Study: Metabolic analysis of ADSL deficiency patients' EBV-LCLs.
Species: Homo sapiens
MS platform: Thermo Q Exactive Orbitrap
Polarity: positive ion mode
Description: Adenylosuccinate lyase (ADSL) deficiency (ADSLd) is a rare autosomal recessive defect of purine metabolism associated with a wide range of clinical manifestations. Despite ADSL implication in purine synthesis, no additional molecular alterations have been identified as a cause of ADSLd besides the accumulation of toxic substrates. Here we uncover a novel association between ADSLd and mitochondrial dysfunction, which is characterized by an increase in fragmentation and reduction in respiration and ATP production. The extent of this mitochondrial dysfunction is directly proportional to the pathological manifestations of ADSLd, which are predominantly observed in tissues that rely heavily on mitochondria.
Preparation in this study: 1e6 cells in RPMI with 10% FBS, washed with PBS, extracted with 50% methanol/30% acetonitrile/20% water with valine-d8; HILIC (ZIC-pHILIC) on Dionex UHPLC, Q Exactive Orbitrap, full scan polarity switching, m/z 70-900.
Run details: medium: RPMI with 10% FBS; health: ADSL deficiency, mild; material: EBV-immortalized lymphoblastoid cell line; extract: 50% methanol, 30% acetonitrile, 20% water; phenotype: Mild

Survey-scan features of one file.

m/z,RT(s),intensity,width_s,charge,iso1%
101.071,391,8.1e6,8,-,-
70.065,391,7.1e6,18,1,7
157.097,391,6.2e6,26,1,10
116.065,391,2.7e6,15,-,-
116.058,391,2.4e6,25,-,-
116.104,391,1.5e6,17,-,-
160.034,391,1.3e6,23,-,-
83.060,392,7.6e6,11,1,5
116.066,392,5.6e6,16,-,-
116.077,392,2.4e6,11,-,-
116.085,392,1.9e6,5,1,6
116.063,392,1.6e6,12,-,-
126.136,393,3.0e6,14,-,-
116.071,394,7.5e8,16,1,0
117.068,394,2.6e6,6,-,-
138.053,394,1.5e6,21,-,-
116.084,397,2.4e6,21,-,-
116.037,397,1.1e6,14,-,-
327.158,399,6.5e6,18,1,13
116.078,399,1.6e6,10,-,-
194.048,399,1.1e6,19,-,-
116.105,401,1.0e6,16,-,-
101.071,403,8.8e6,14,-,-
116.059,404,1.3e6,6,-,-
116.084,404,1.2e6,9,-,-
117.068,404,1.2e6,10,-,-
713.066,404,1.0e6,13,-,-
711.069,404,9.4e5,11,-,-
70.065,409,2.0e6,10,-,-
124.087,412,9.1e6,44,-,-
239.139,413,2.6e6,205,-,-
125.071,417,2.8e6,14,-,-
158.092,417,2.6e6,9,-,-
101.071,418,1.0e7,15,-,-
83.060,418,5.9e6,6,-,-
158.092,422,2.7e6,14,1,7
104.071,424,6.1e6,16,-,-
101.071,426,1.1e7,5,-,-
125.071,426,2.9e6,10,-,-
143.082,431,1.1e7,35,1,7
125.071,431,2.7e6,9,-,-
88.076,432,1.2e6,11,-,-
182.081,435,7.6e6,23,1,10
136.076,437,1.5e6,28,1,9
165.055,438,1.0e6,20,1,13
123.085,442,2.2e6,24,-,-
122.081,443,4.6e7,24,1,0
101.071,443,1.2e7,16,-,-
333.169,443,1.4e6,26,1,14
141.114,443,1.0e6,39,-,-
104.071,446,8.5e6,30,-,-
116.071,446,4.9e6,5,-,-
165.114,446,4.0e6,227,-,-
88.076,447,1.4e6,19,-,-
114.091,447,1.2e6,63,1,9
162.105,452,1.9e6,15,-,-
162.118,452,1.3e6,23,-,-
162.112,455,2.5e8,23,1,8
101.071,455,1.2e7,13,-,-
116.071,455,6.1e6,13,-,-
83.060,456,7.1e6,20,-,-
166.098,456,6.0e6,166,-,-
125.071,456,2.9e6,13,-,-
146.980,456,2.6e6,68,-,-
88.076,456,1.1e6,6,1,9
165.113,460,3.6e6,38,-,-
144.102,461,1.1e6,9,-,-
116.071,465,4.7e6,10,-,-
147.121,469,2.2e6,23,1,4
146.118,470,2.9e7,23,1,0
83.060,470,6.6e6,8,-,-
160.133,470,5.2e6,18,-,-
125.071,470,2.9e6,15,1,8
101.071,471,1.1e7,18,-,-
104.071,471,7.0e6,10,-,-
143.082,475,4.6e6,11,-,-
144.102,476,3.1e6,20,-,-
166.053,481,4.8e6,18,1,6
171.113,485,1.2e7,136,-,-
205.068,485,1.2e6,25,-,-
104.071,486,7.9e6,20,-,-
122.081,486,3.3e6,47,-,-
141.114,486,1.1e6,15,1,9
101.071,488,1.1e7,14,-,-
83.060,489,6.2e6,11,-,-
166.098,489,5.3e6,20,-,-
125.071,489,2.9e6,15,-,-
116.071,493,3.8e6,11,-,-
83.060,497,6.3e6,47,-,-
104.071,499,7.5e6,8,-,-
175.108,499,2.4e6,19,1,8
125.071,500,2.9e6,9,-,-
88.076,500,1.2e6,9,-,-
143.082,502,4.9e6,39,-,-
114.091,502,1.1e6,37,-,-
101.071,503,1.2e7,13,-,-
83.060,503,6.1e6,6,-,-
141.114,503,1.2e6,8,-,-
128.954,504,2.0e6,118,-,-
171.113,506,1.3e7,20,-,-
125.071,506,3.0e6,15,-,-
116.071,506,2.6e6,51,-,-
141.114,519,1.1e6,14,-,-
101.071,521,9.5e6,15,-,-
104.071,521,7.8e6,18,-,-
166.098,525,5.3e6,29,-,-
125.071,525,2.7e6,25,-,-
141.114,525,1.1e6,9,-,-
104.071,526,8.0e6,5,-,-
104.071,532,9.0e6,9,-,-
120.066,532,2.0e6,5,-,-
88.076,532,1.2e6,10,-,-
141.114,533,1.2e6,25,-,-
114.091,533,9.7e5,28,-,-
158.154,535,1.5e7,29,1,10
149.129,541,2.5e6,8,-,-
171.113,544,1.4e7,51,-,-
120.066,544,7.7e6,16,1,5
143.082,544,4.1e6,6,-,-
88.076,545,1.6e6,11,-,-
102.055,545,1.5e6,16,-,-
114.091,545,9.6e5,9,-,-
167.049,546,3.1e6,6,-,-
143.082,549,4.0e6,10,-,-
88.076,549,1.6e6,5,-,-
167.049,551,5.4e6,5,-,-
132.066,552,1.9e6,4,-,-
126.022,554,4.9e7,15,1,2
104.071,554,1.1e7,39,-,-
83.060,554,6.0e6,16,-,-
251.037,554,2.5e6,13,1,5
148.004,554,2.3e6,15,-,-
147.076,554,1.9e6,13,1,5
143.049,554,1.2e6,15,-,-
174.087,554,1.1e6,24,-,-
167.049,555,5.5e6,8,1,4
132.066,556,1.7e7,5,-,-
132.076,562,1.6e6,4,-,-
88.076,562,1.2e6,8,-,-
171.113,564,1.6e7,14,1,9
124.087,564,9.2e6,16,-,-
144.982,564,8.1e6,245,-,-
83.060,564,6.1e6,16,-,-
166.098,564,5.0e6,102,-,-
143.082,564,4.5e6,11,-,-
165.114,564,3.9e6,140,-,-
190.107,564,3.6e6,170,-,-
146.980,564,3.5e6,101,-,-
125.071,564,2.9e6,13,-,-
116.071,564,2.0e6,30,-,-
148.097,564,1.9e6,161,-,-
141.113,564,1.2e6,59,-,-
169.986,564,1.1e6,30,-,-
114.055,565,1.5e6,6,-,-
106.086,565,1.2e6,6,-,-
132.066,569,1.6e8,10,1,5
143.082,569,3.6e6,8,-,-
156.077,569,2.5e6,5,-,-
132.076,570,7.9e7,5,-,-
343.153,570,2.5e6,18,-,-
445.165,570,1.8e6,18,-,-
114.055,570,1.6e6,9,-,-
235.080,570,1.0e6,49,-,-
133.074,571,1.1e6,5,-,-
125.071,573,2.3e6,71,-,-
86.060,573,2.2e6,16,1,5
90.055,574,3.6e7,6,-,-
247.140,574,5.9e6,14,1,8
106.086,574,2.3e6,9,1,4
131.082,574,1.1e6,15,-,-
88.076,574,1.1e6,18,-,-
132.076,576,3.5e8,6,-,-
90.055,579,3.0e7,10,1,4
154.059,579,9.9e5,16,-,-
143.082,580,3.5e6,14,-,-
132.077,581,5.6e8,6,1,0
133.080,581,2.4e7,13,1,2
133.074,581,5.6e6,14,-,-
110.071,581,2.5e6,14,-,-
114.066,581,1.5e6,13,-,-
343.164,583,1.6e6,15,1,13
139.018,583,1.0e6,71,-,-
124.087,584,8.1e6,25,-,-
129.066,584,4.7e6,6,-,-
132.061,584,1.9e6,9,-,-
132.093,585,1.3e6,16,-,-
116.071,586,3.8e6,8,1,6
258.110,588,3.3e7,15,1,8
280.092,588,3.6e6,15,1,11
110.027,589,3.4e6,6,-,-
574.094,589,1.5e6,11,1,17
156.077,590,2.3e7,20,1,6
146.980,590,3.1e6,10,-,-
129.066,592,1.2e7,10,1,5
104.071,592,9.9e6,28,-,-
110.071,592,2.8e6,16,-,-
171.113,593,1.3e7,30,-,-
88.076,593,1.0e6,11,-,-
110.027,594,4.9e6,8,1,2
128.954,599,1.4e6,30,-,-
146.980,602,2.9e6,28,-,-
146.093,602,2.0e6,5,-,-
84.044,604,2.1e6,5,-,-
170.058,607,4.3e6,16,1,5
133.061,607,2.1e6,5,-,-
114.091,607,1.1e6,56,-,-
88.076,607,1.1e6,26,-,-
402.128,607,9.6e5,20,1,16
131.053,608,9.3e6,4,-,-
191.040,608,2.3e6,20,-,-
216.067,608,1.0e6,37,-,-
169.058,610,2.5e7,7,-,-
146.093,610,2.2e7,7,-,-
83.060,610,6.1e6,24,-,-
147.083,610,3.8e6,15,-,-
130.055,610,2.0e6,14,-,-
147.081,610,1.9e6,18,-,-
102.055,612,1.3e6,15,-,-
337.109,612,1.0e6,14,-,-
147.076,613,4.7e8,15,1,0
130.050,613,2.6e8,11,1,0
148.080,613,2.7e7,15,1,2
131.053,613,1.4e7,15,1,2
84.044,613,7.8e6,10,1,4
151.048,613,2.2e6,15,-,-
315.127,613,1.7e6,14,-,-
185.032,613,1.3e6,15,-,-
171.076,614,2.5e7,14,1,9
101.071,614,1.4e7,92,1,5
124.087,614,7.0e6,15,-,-
358.164,614,4.7e6,12,1,16
148.073,614,3.7e6,14,1,4
152.032,614,1.2e6,15,-,-
147.058,615,1.6e6,16,-,-
131.047,615,9.9e5,10,-,-
170.062,617,1.7e6,14,-,-
147.093,617,1.1e6,14,-,-
130.065,617,1.1e6,10,-,-
133.061,618,1.9e7,14,1,4
155.043,618,1.6e6,13,-,-
445.165,619,2.0e6,25,-,-
177.025,620,1.3e6,13,-,-
124.087,622,6.4e6,11,-,-
86.060,622,1.5e6,8,-,-
104.071,624,2.0e7,5,-,-
90.055,625,1.4e7,13,1,3
171.113,625,1.1e7,5,-,-
132.077,625,3.6e6,11,-,-
104.071,627,2.8e7,5,1,5
128.954,627,9.5e5,11,-,-
171.113,629,1.2e7,11,-,-
86.060,629,3.3e6,13,1,4
148.097,629,1.8e6,68,-,-
104.071,630,3.3e7,9,1,4
87.044,630,3.1e6,13,1,4
136.062,632,5.6e6,8,1,5
348.070,633,1.9e7,13,1,10
559.158,634,2.9e6,11,1,20
83.060,636,5.2e6,30,-,-
156.077,636,4.1e6,21,-,-
146.980,636,3.4e6,25,-,-
315.158,636,1.4e6,34,-,-
76.039,636,1.1e6,6,-,-
102.055,638,3.8e6,5,-,-
308.091,639,9.4e7,12,1,11
330.073,639,9.4e6,11,1,10
118.061,639,2.4e6,5,-,-
76.039,639,1.6e6,6,-,-
84.044,641,3.3e6,6,-,-
519.179,641,1.8e6,11,1,28
179.049,641,1.2e6,12,-,-
148.053,641,9.6e5,12,-,-
130.050,643,4.3e7,11,1,6
124.087,643,5.6e6,6,-,-
171.076,643,4.9e6,12,1,9
148.060,644,2.1e8,11,1,6
102.055,644,6.9e6,9,1,4
84.044,644,4.0e6,7,1,5
359.148,644,1.3e6,10,1,15
664.116,646,1.0e7,13,1,26
332.562,646,4.6e6,13,2,24
212.095,647,1.1e8,70,1,8
171.113,647,1.2e7,13,-,-
194.085,647,6.5e6,84,1,8
118.061,647,6.3e6,11,1,3
123.055,647,4.5e6,21,1,7
189.123,647,3.8e6,121,-,-
192.024,647,1.4e6,15,1,5
116.071,647,1.3e6,28,-,-
124.087,648,6.7e6,20,-,-
361.183,651,1.7e6,11,1,15
216.063,651,1.6e6,10,-,-
250.051,652,2.3e6,35,-,-
125.071,657,1.7e6,34,-,-
88.076,657,1.0e6,40,-,-
146.980,659,2.5e6,21,-,-
139.018,661,1.4e6,48,-,-
178.009,661,1.1e6,10,-,-
176.103,662,2.6e6,10,1,7
134.045,663,9.0e6,11,1,4
159.076,663,1.3e6,10,-,-
184.005,666,1.4e6,15,-,-
262.051,667,2.3e7,16,1,5
367.139,667,1.4e7,10,1,11
395.161,667,4.2e6,12,1,13
427.106,667,1.6e6,10,1,9
578.227,667,1.5e6,9,1,27
184.073,668,7.6e8,14,1,6
206.055,668,1.9e7,17,1,6
171.113,668,1.1e7,20,-,-
104.071,668,9.4e6,9,-,-
147.076,668,7.8e6,5,1,6
124.087,668,6.9e6,38,-,-
148.060,668,5.9e6,5,-,-
83.060,668,4.8e6,12,-,-
132.077,668,3.7e6,6,-,-
185.071,668,2.8e6,15,-,-
125.000,668,1.8e6,12,-,-
162.113,668,1.4e6,9,-,-
90.055,668,1.1e6,5,-,-
132.066,668,1.1e6,6,-,-
98.984,668,9.7e5,11,-,-
389.121,669,3.4e6,10,1,12
184.062,671,2.0e6,13,-,-
284.033,671,1.1e6,19,-,-
417.143,672,4.7e6,13,1,15
628.230,672,1.0e6,12,-,-
184.144,673,1.1e6,5,-,-
445.165,676,3.1e6,14,1,18
120.102,677,1.4e6,5,-,-
236.073,678,1.0e6,39,-,-
234.077,679,2.1e7,40,-,-
143.082,679,2.5e6,5,-,-
250.051,679,2.4e6,40,-,-
146.980,689,2.7e6,42,-,-
143.082,689,2.3e6,8,1,8
171.113,693,8.1e6,9,-,-
101.071,693,6.8e6,28,-,-
83.060,693,4.5e6,76,-,-
88.076,693,9.7e5,16,-,-
489.115,693,9.4e5,10,1,20
216.066,698,1.2e6,42,1,8
625.115,701,1.7e6,10,1,22
235.080,701,1.5e6,40,-,-
630.071,701,1.1e6,10,1,21
124.087,702,5.4e6,15,-,-
399.145,702,4.4e6,16,1,17
608.089,702,4.2e6,10,1,20
74.096,702,3.4e6,16,1,5
204.087,702,2.4e6,10,1,8
171.113,703,8.5e6,8,-,-
143.082,703,2.2e6,11,-,-
212.043,703,1.4e6,9,-,-
186.076,703,1.2e6,10,1,7
128.954,714,2.0e6,43,-,-
166.098,715,2.6e6,17,-,-
101.071,717,6.4e6,264,-,-
146.980,721,2.4e6,8,-,-
147.076,724,1.8e6,62,-,-
428.037,726,7.3e6,15,1,12
136.062,728,5.0e6,19,1,5
104.107,733,1.1e7,5,-,-
166.098,735,2.5e6,5,-,-
104.107,739,6.5e7,5,-,-
124.087,742,5.8e6,28,-,-
166.098,743,2.9e6,27,-,-
146.980,743,2.9e6,42,-,-
143.082,743,2.4e6,209,-,-
104.107,747,1.2e8,10,1,0
131.118,747,1.1e7,14,1,6
105.110,747,6.4e6,14,1,2
114.091,747,3.1e6,18,1,6
584.089,750,1.1e6,10,1,15
171.113,768,7.1e6,9,-,-
242.642,768,2.0e6,11,2,27
265.112,769,2.8e6,22,1,12
146.980,776,2.5e6,15,-,-
166.098,777,2.2e6,19,-,-
171.113,778,8.6e6,15,-,-
104.107,778,5.9e6,5,1,5
124.087,778,5.3e6,131,-,-
130.050,778,1.5e6,5,-,-
142.948,778,1.1e6,149,-,-
146.980,783,2.1e6,6,-,-
621.444,788,1.3e6,38,-,-
508.003,790,1.9e6,27,1,13
828.423,790,1.3e6,38,-,-
709.648,790,1.2e6,41,1,42
621.569,791,1.1e6,37,-,-
171.113,792,7.2e6,30,-,-
710.364,792,1.7e6,23,-,-
621.193,792,1.0e6,34,2,56
709.935,793,3.6e6,34,-,-
710.078,793,3.1e6,44,-,-
828.256,793,1.7e6,32,-,-
828.089,793,1.6e6,46,2,53
621.319,795,1.2e6,39,-,-
104.071,796,6.4e6,169,-,-
83.060,796,3.7e6,211,-,-
709.791,796,2.3e6,41,1,11
